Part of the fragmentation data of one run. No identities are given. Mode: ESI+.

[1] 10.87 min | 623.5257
	82.0735: 2
	145.0871: 2
	206.1439: 3
	215.1611: 2
	226.9247: 2
	233.1753: 5
	261.1117: 2
	271.2457: 3
	283.2695: 5
	284.2692: 3
	287.0051: 2
	291.1253: 2
	293.2065: 3
	348.6939: 2
	416.2238: 2
	429.1039: 3
	434.7803: 2
	438.7933: 2
	458.2945: 3
	559.5079: 3
	577.2977: 2
	594.8815: 3
	620.3733: 24
	620.4310: 8
	620.5680: 3
	621.3740: 3
	621.4229: 12
	623.5261: 100

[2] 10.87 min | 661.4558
	146.0894: 5
	157.1225: 13
	175.1355: 8
	215.1633: 5
	231.1717: 5
	235.1626: 19
	261.1806: 13
	264.1563: 5
	337.1046: 5
	342.7061: 5
	358.2573: 7
	365.1345: 7
	371.2478: 7
	439.2023: 8
	545.3559: 5
	551.3335: 9
	574.4093: 5
	614.3395: 5
	648.8012: 6
	659.1975: 5
	659.6025: 6
	659.7931: 7
	661.4592: 100

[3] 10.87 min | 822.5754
	81.0312: 7
	115.0734: 7
	117.0910: 5
	200.1214: 4
	226.9497: 6
	302.2053: 5
	325.2169: 8
	330.2075: 4
	389.2554: 6
	495.3494: 4
	525.8494: 4
	563.3880: 5
	583.3984: 9
	615.5818: 4
	641.9398: 4
	679.4575: 6
	725.8321: 4
	737.5145: 8
	795.5465: 6
	802.8943: 8
	803.2166: 10
	804.2258: 4
	819.6354: 6
	819.9037: 12
	820.2386: 9
	820.5825: 19
	820.9233: 26
	822.5726: 100

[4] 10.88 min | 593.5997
	309.3295: 13
	310.3114: 100
	311.3135: 16
	311.3492: 3
	312.3151: 6
	327.3371: 19
	328.3417: 5
	590.3996: 2
	591.3740: 2
	593.5997: 51

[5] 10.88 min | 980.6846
	81.0298: 4
	81.0709: 3
	102.0973: 3
	157.1206: 12
	273.1983: 4
	274.2100: 4
	295.8575: 3
	372.2533: 4
	487.3203: 4
	495.3163: 3
	559.5395: 3
	574.8773: 3
	725.8461: 8
	726.8403: 6
	766.8078: 3
	854.8726: 3
	934.6447: 3
	948.1105: 3
	957.7040: 5
	959.1494: 3
	969.6566: 3
	974.1254: 3
	977.7030: 5
	978.1561: 4
	978.2145: 11
	978.3332: 4
	978.6973: 10
	980.6849: 100

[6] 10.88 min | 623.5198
	99.0785: 6
	173.1558: 5
	215.1421: 5
	242.2839: 6
	260.1477: 4
	261.2226: 4
	283.2599: 8
	293.1897: 7
	297.2823: 6
	311.2875: 5
	325.3142: 6
	337.1024: 6
	349.1819: 6
	404.1386: 6
	409.2656: 6
	420.8911: 7
	489.1215: 5
	555.4317: 6
	559.5221: 7
	560.5125: 6
	561.9310: 4
	574.3734: 6
	582.4053: 5
	620.3679: 20
	620.4642: 11
	620.5926: 5
	621.4193: 28
	623.5228: 100

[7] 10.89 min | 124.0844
	83.0583: 3
	84.0424: 3
	107.0585: 1
	124.0859: 100

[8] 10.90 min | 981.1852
	81.0192: 2
	117.0889: 3
	157.1195: 3
	313.1932: 3
	337.0968: 3
	429.2791: 4
	445.2753: 2
	615.5938: 2
	653.3185: 2
	692.4036: 2
	707.6867: 3
	725.4968: 2
	726.5037: 4
	727.0279: 2
	727.1901: 2
	727.8295: 2
	844.0510: 2
	952.9460: 2
	960.1554: 3
	961.6306: 2
	977.2643: 2
	977.3810: 2
	978.2019: 10
	978.6870: 12
	978.8820: 2
	979.1934: 18
	979.6412: 7
	981.1808: 100

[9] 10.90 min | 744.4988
	81.0315: 10
	101.0684: 7
	115.0731: 7
	145.0857: 7
	157.1226: 11
	186.1268: 6
	200.1224: 14
	258.1560: 6
	696.8023: 6
	702.4907: 9
	725.4931: 73
	725.8247: 64
	726.1493: 22
	726.4909: 10
	726.8276: 8
	730.4981: 6
	741.1868: 9
	741.4977: 9
	741.8730: 10
	742.2998: 6
	742.4994: 17
	742.5587: 9
	742.8451: 29
	744.4979: 100

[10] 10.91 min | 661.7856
	81.0306: 10
	87.0430: 4
	99.0787: 9
	101.0687: 8
	157.1234: 13
	158.1216: 6
	175.1325: 7
	202.9890: 3
	206.1445: 4
	244.1699: 4
	295.8605: 4
	299.8687: 5
	309.2750: 3
	310.3102: 4
	327.0760: 4
	364.2254: 4
	495.2843: 4
	563.3748: 3
	656.9778: 4
	658.4914: 4
	659.3747: 3
	659.7993: 11
	660.1270: 10
	661.7857: 100

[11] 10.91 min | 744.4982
	87.0428: 10
	99.0818: 5
	117.0859: 6
	118.0910: 4
	195.8055: 4
	201.1211: 6
	214.1391: 6
	229.1301: 7
	296.1899: 5
	505.3322: 5
	707.4644: 5
	707.5005: 5
	724.8174: 5
	725.5050: 31
	725.8305: 33
	725.9095: 6
	726.1720: 27
	726.4980: 6
	726.8421: 4
	740.8433: 11
	741.1827: 10
	742.4260: 4
	742.5064: 11
	742.5547: 7
	742.7561: 9
	742.8384: 22
	744.5004: 100

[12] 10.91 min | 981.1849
	131.0347: 2
	157.1180: 6
	215.1596: 2
	226.9494: 2
	264.1813: 2
	273.0660: 2
	297.2803: 2
	563.2936: 2
	632.4788: 2
	665.3494: 2
	726.1653: 2
	768.1021: 2
	768.2873: 3
	835.5955: 2
	901.6335: 3
	909.6039: 3
	911.6021: 2
	959.6288: 3
	962.0310: 2
	962.5151: 2
	978.0822: 2
	978.2047: 11
	978.5321: 2
	978.7122: 9
	979.2146: 7
	979.4058: 2
	979.6705: 3
	981.1890: 100

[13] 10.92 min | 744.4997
	81.0313: 6
	87.0429: 15
	99.0761: 6
	117.0916: 5
	158.9626: 5
	200.1264: 4
	229.1436: 7
	337.1008: 5
	353.9040: 4
	389.2525: 4
	554.3772: 5
	582.3839: 4
	615.5729: 4
	725.5031: 41
	725.7878: 7
	725.8336: 29
	726.1627: 11
	726.5115: 13
	729.1592: 6
	740.8420: 6
	741.1937: 5
	741.5013: 8
	742.5224: 9
	742.7830: 4
	742.8470: 23
	742.9964: 4
	744.5002: 100

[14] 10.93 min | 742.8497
	81.0324: 46
	87.0434: 84
	115.0759: 28
	117.0920: 63
	139.0780: 29
	175.1294: 49
	197.1165: 30
	200.1220: 55
	203.1343: 33
	217.1952: 28
	233.1749: 37
	261.1664: 30
	271.1499: 32
	287.1886: 38
	591.3792: 32
	615.5422: 31
	676.3470: 39
	725.4991: 100
	725.8315: 88
	726.1603: 76
	729.1647: 32
	739.4894: 28
	739.5448: 43
	740.1884: 34
	740.8420: 65

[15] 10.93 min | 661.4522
	87.0417: 9
	99.0777: 5
	101.0967: 5
	115.0748: 6
	117.0898: 8
	157.1239: 7
	177.1238: 7
	186.1229: 5
	206.1445: 12
	233.1717: 4
	261.1710: 6
	264.1793: 4
	280.8564: 5
	293.2038: 6
	307.2223: 4
	311.2953: 7
	327.0736: 5
	365.1475: 4
	371.2377: 4
	429.2868: 6
	439.2011: 5
	659.4260: 5
	659.5376: 4
	659.8054: 9
	661.4571: 100

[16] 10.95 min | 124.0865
	84.0434: 1
	124.0865: 100

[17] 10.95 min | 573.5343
	90.9754: 3
	184.8897: 2
	221.1457: 2
	226.9265: 1
	242.8457: 3
	256.2639: 2
	273.2693: 1
	288.0107: 1
	301.2557: 2
	302.9680: 2
	312.0507: 1
	337.0997: 3
	368.8412: 1
	369.0003: 2
	428.3615: 2
	469.9368: 2
	485.3090: 1
	499.3728: 2
	512.9391: 1
	517.2186: 2
	529.3381: 2
	570.3312: 2
	570.4572: 1
	570.5854: 2
	570.7299: 3
	571.0456: 2
	571.3865: 3
	573.5347: 100

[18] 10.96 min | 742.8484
	81.0325: 8
	87.0430: 30
	116.0796: 8
	117.0909: 27
	157.1219: 8
	175.1332: 9
	200.1207: 14
	203.1244: 13
	244.1680: 8
	247.8296: 13
	261.1730: 12
	287.1865: 12
	546.3698: 8
	707.4434: 9
	725.4999: 22
	725.8411: 19
	739.5137: 8
	740.1586: 10
	740.4885: 8
	740.8444: 24
	741.2033: 24
	742.8527: 100

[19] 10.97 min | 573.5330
	90.9746: 1
	101.0694: 2
	133.0857: 1
	173.0719: 2
	226.9500: 3
	242.9346: 1
	255.9463: 1
	280.9601: 1
	329.1945: 2
	337.1027: 2
	340.9683: 1
	391.0699: 1
	392.8917: 2
	411.2674: 1
	422.9254: 1
	443.1978: 1
	449.0051: 1
	472.2632: 1
	502.9701: 1
	538.8034: 1
	570.3273: 2
	570.4293: 1
	570.4734: 1
	570.7043: 1
	571.0654: 4
	571.3616: 2
	571.4562: 2
	573.5350: 100

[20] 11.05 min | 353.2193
	90.9773: 4
	117.9780: 4
	124.0866: 12
	125.0910: 6
	148.0870: 15
	162.9509: 2
	172.0876: 3
	189.0048: 2
	189.0879: 3
	189.1194: 2
	198.8835: 2
	210.8749: 4
	230.1392: 100
	231.1454: 11
	232.1523: 3
	254.1429: 3
	271.1642: 5
	291.8372: 4
	298.8590: 2
	306.8870: 3
	307.8615: 2
	329.3784: 3
	331.2790: 3
	340.2103: 3
	347.8535: 3
	349.8305: 3
	349.9430: 3
	353.2187: 11

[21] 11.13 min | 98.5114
	78.0004: 28
	80.9700: 7
	86.0075: 9
	87.0024: 97
	88.0041: 50
	90.9470: 16
	96.0080: 100
	96.1044: 8
	97.0077: 39

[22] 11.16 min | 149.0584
	84.9606: 4
	87.0398: 3
	90.9025: 2
	93.8727: 3
	99.9229: 5
	105.0292: 11
	105.9604: 3
	108.9610: 4
	121.9772: 4
	124.9708: 2
	126.9686: 8
	130.0074: 3
	137.9662: 2
	140.9495: 14
	144.9825: 2
	146.0296: 2
	149.0579: 100

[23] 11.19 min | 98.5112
	77.9974: 6
	83.0390: 3
	87.0028: 48
	88.0001: 12
	89.0025: 8
	90.9414: 5
	93.0052: 6
	95.0103: 6
	96.0087: 100
	97.0061: 19

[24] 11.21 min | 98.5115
	78.0000: 7
	80.9723: 18
	85.9835: 5
	86.0072: 5
	86.9693: 7
	87.0028: 100
	87.9736: 6
	88.0045: 6
	88.9999: 4
	89.9355: 4
	90.9465: 18
	93.0150: 6
	96.0096: 55
	97.0072: 12

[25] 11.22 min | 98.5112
	74.9501: 5
	77.9955: 6
	82.9951: 7
	86.0054: 10
	87.0031: 100
	88.0052: 14
	88.9985: 5
	90.9223: 4
	90.9450: 9
	95.0087: 6
	96.0080: 84
	97.0063: 21

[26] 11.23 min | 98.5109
	74.9506: 4
	86.0051: 16
	87.0028: 95
	87.0810: 8
	87.1039: 7
	88.0016: 8
	90.9447: 27
	96.0076: 100
	97.0063: 14

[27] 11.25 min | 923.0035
	185.9479: 4
	229.9220: 10
	238.9590: 4
	245.9364: 6
	247.9328: 17
	256.9670: 3
	299.9348: 4
	301.9333: 3
	319.9301: 10
	321.9253: 6
	339.9400: 5
	341.9293: 7
	411.9337: 6
	433.9427: 8
	451.9557: 5
	453.9525: 4
	543.9634: 3
	565.9601: 15
	566.9489: 8
	655.9697: 6
	657.9870: 6
	675.9742: 5
	677.9756: 44
	678.9631: 6
	789.8984: 4
	789.9880: 57
	791.0161: 6
	923.0094: 100

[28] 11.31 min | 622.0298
	150.0609: 5
	163.0784: 7
	167.9971: 6
	203.9709: 6
	245.9392: 11
	250.9121: 5
	288.7878: 6
	309.9506: 5
	339.0980: 5
	376.7435: 6
	390.8293: 5
	391.9744: 8
	393.9700: 8
	404.8121: 6
	452.7251: 5
	471.6800: 5
	480.7560: 7
	488.7492: 5
	505.7317: 5
	524.7712: 5
	539.9966: 6
	566.1168: 7
	568.2309: 5
	574.6233: 6
	575.1501: 5
	576.2756: 5
	592.4886: 6
	622.0269: 100

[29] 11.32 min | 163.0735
	89.0576: 6
	105.0320: 99
	107.0674: 8
	113.9601: 5
	116.9669: 8
	118.9409: 7
	120.9387: 4
	125.9581: 4
	140.0104: 8
	140.9838: 6
	148.9756: 7
	149.9532: 9
	151.0647: 12
	156.9713: 5
	163.0763: 100

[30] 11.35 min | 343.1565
	105.0320: 13
	144.9597: 3
	163.0734: 100
	164.0794: 11
	188.8592: 3
	244.9519: 2
	257.0732: 2
	262.1782: 3
	264.8753: 2
	272.8597: 2
	296.8662: 2
	298.3404: 3
	298.8922: 2
	302.8709: 2
	303.8802: 3
	307.9854: 2
	318.8966: 4
	319.9926: 3
	320.1142: 2
	332.3673: 2

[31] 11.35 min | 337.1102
	85.1008: 19
	98.9826: 72
	136.9241: 21
	149.0577: 29
	152.9055: 13
	163.0811: 33
	165.0047: 18
	200.9830: 13
	232.8611: 15
	234.8487: 17
	242.8650: 26
	250.8823: 60
	252.9188: 33
	264.8734: 15
	268.8958: 19
	279.8669: 27
	280.8981: 16
	287.8788: 14
	298.8195: 13
	305.2093: 18
	312.8356: 84
	313.0303: 14
	314.8445: 16
	321.9148: 16
	329.8491: 13
	330.8466: 100
	332.8472: 24
	335.1596: 28

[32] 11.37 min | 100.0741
	90.9478: 13
	96.0069: 14
	97.0099: 9
	98.0100: 8
	100.0749: 100

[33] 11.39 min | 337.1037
	98.9823: 3
	105.0346: 1
	116.9963: 1
	137.0557: 1
	141.0001: 1
	150.0622: 1
	242.8663: 1
	250.8801: 4
	254.9329: 1
	255.9892: 2
	266.8575: 2
	269.0574: 1
	276.6980: 2
	285.8984: 1
	286.8769: 1
	290.1047: 1
	291.1342: 1
	293.8537: 1
	293.9129: 1
	294.8223: 2
	302.8594: 1
	303.7929: 1
	310.1459: 2
	312.8394: 4
	314.8676: 1
	330.8494: 13
	330.9086: 1
	337.1033: 100

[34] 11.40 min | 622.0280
	125.9909: 5
	149.0579: 7
	187.9785: 4
	203.9588: 5
	211.9335: 6
	243.9417: 11
	247.9366: 6
	262.0258: 5
	264.9331: 4
	267.9375: 4
	272.9391: 8
	311.9342: 5
	312.8295: 4
	341.7415: 7
	353.9391: 7
	398.8293: 5
	413.9722: 4
	415.9740: 6
	434.9672: 4
	476.0292: 5
	497.8004: 6
	509.8679: 6
	520.7742: 5
	540.0142: 7
	540.9190: 4
	541.0041: 6
	612.0684: 4
	622.0300: 100

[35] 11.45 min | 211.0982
	97.9957: 12
	105.0342: 56
	108.0899: 8
	113.0982: 8
	122.0559: 6
	129.9365: 8
	131.9725: 6
	135.1146: 7
	149.0575: 100
	163.0743: 8
	175.1489: 7
	176.9739: 7
	179.0020: 10
	182.9884: 9
	186.9554: 6
	193.9302: 13
	204.9755: 7
	206.9370: 6

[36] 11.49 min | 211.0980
	89.0574: 7
	96.0378: 10
	105.0328: 41
	106.9798: 9
	115.9880: 5
	116.9622: 4
	122.9698: 3
	133.0973: 4
	142.9636: 4
	149.0276: 9
	149.0576: 100
	150.0706: 6
	161.9851: 6
	168.1482: 4
	175.0968: 5
	186.9258: 3
	188.9236: 4
	193.9246: 7
	201.0086: 5
	201.1818: 3
	204.9746: 5

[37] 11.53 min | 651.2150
	149.0545: 5
	162.9446: 6
	211.0845: 6
	337.1064: 100
	338.0765: 8
	338.1057: 38
	339.1034: 6
	400.0711: 6
	402.7590: 11
	428.1097: 5
	454.8242: 6
	468.8487: 6
	476.7484: 5
	498.8694: 6
	508.4673: 7
	512.8047: 6
	521.9367: 5
	537.9443: 10
	544.3970: 13
	546.8177: 5
	559.7347: 7
	580.0530: 6
	584.6815: 5
	589.9814: 6
	591.7108: 7
	612.7715: 6
	614.2131: 8
	648.8954: 5

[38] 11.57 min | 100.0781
	90.9478: 23
	94.1086: 5
	96.0045: 9
	97.0281: 9
	98.0068: 10
	100.0742: 100

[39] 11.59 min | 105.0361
	77.0364: 18
	95.0486: 14
	97.0059: 6
	105.0325: 100

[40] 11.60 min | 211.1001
	105.0330: 25
	113.9594: 4
	121.0946: 6
	127.0366: 4
	130.9722: 3
	149.0591: 100
	151.8533: 6
	152.9034: 4
	154.9893: 3
	164.9252: 5
	165.0766: 4
	170.9176: 7
	175.0694: 3
	188.0090: 3
	188.9125: 3
	188.9590: 6
	195.1201: 4
	198.9096: 5
	204.9803: 4

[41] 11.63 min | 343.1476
	105.0317: 14
	125.0978: 2
	162.8036: 3
	163.0376: 3
	163.0749: 100
	164.0760: 10
	164.1242: 3
	296.8128: 2
	300.1409: 2
	301.0360: 2
	306.7919: 2
	309.8546: 2
	312.0636: 2
	336.8553: 2

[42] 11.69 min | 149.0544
	77.0396: 9
	84.9580: 8
	95.0472: 8
	105.0010: 7
	105.0313: 100
	106.0346: 8
	121.8695: 7
	130.0820: 8
	131.0818: 11
	132.0312: 7
	134.0589: 9

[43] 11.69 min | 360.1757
	91.0559: 2
	105.0328: 12
	145.0844: 3
	163.0395: 2
	163.0756: 100
	164.0786: 12
	182.0584: 2
	234.9048: 2
	239.0855: 3
	262.8867: 2
	266.8513: 2
	281.8945: 2
	306.8400: 2
	314.8741: 7
	319.2012: 2
	332.8863: 3
	335.8492: 3

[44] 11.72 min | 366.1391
	132.9866: 14
	159.0207: 13
	224.8350: 12
	266.9658: 12
	272.8723: 12
	295.8727: 13
	295.9106: 19
	314.8837: 26
	322.8576: 13
	325.8648: 14
	340.8887: 18
	341.9044: 19
	342.0014: 18
	343.8721: 14
	348.3579: 24
	349.2589: 12
	351.4295: 15
	361.1904: 12
	366.1444: 100

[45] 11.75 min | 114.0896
	90.9463: 100
	100.9401: 26
	108.9571: 22
	109.0116: 4
	114.0899: 57

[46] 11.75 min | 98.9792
	87.0041: 12
	90.9474: 8
	96.0084: 9
	98.9818: 100

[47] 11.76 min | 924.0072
	247.9347: 3
	250.9115: 3
	677.9730: 5
	789.9908: 10
	922.0087: 100
	924.0101: 2

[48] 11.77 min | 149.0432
	80.9339: 6
	105.0334: 100
	106.0414: 10
	132.0028: 6

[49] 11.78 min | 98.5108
	84.9486: 26
	87.0049: 24
	96.0070: 100

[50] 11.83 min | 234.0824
	105.0343: 16
	140.9149: 30
	145.9709: 35
	155.0549: 18
	170.9093: 27
	175.9129: 18
	188.9256: 19
	193.9281: 22
	194.9971: 31
	197.0089: 41
	201.9248: 43
	202.0918: 35
	211.9439: 100
	212.9474: 23
	217.1075: 67
	229.0562: 23

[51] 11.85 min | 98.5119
	77.9960: 11
	87.0021: 54
	95.0102: 15
	96.0078: 100

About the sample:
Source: Homo sapiens
Acquired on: maXis
Preparation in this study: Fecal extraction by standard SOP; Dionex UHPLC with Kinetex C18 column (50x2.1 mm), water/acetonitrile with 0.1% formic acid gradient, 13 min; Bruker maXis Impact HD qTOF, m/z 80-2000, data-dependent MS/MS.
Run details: material: feces
Data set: Danone fermentation study
Keywords: fecal, fermentation, fermented foods
Accession: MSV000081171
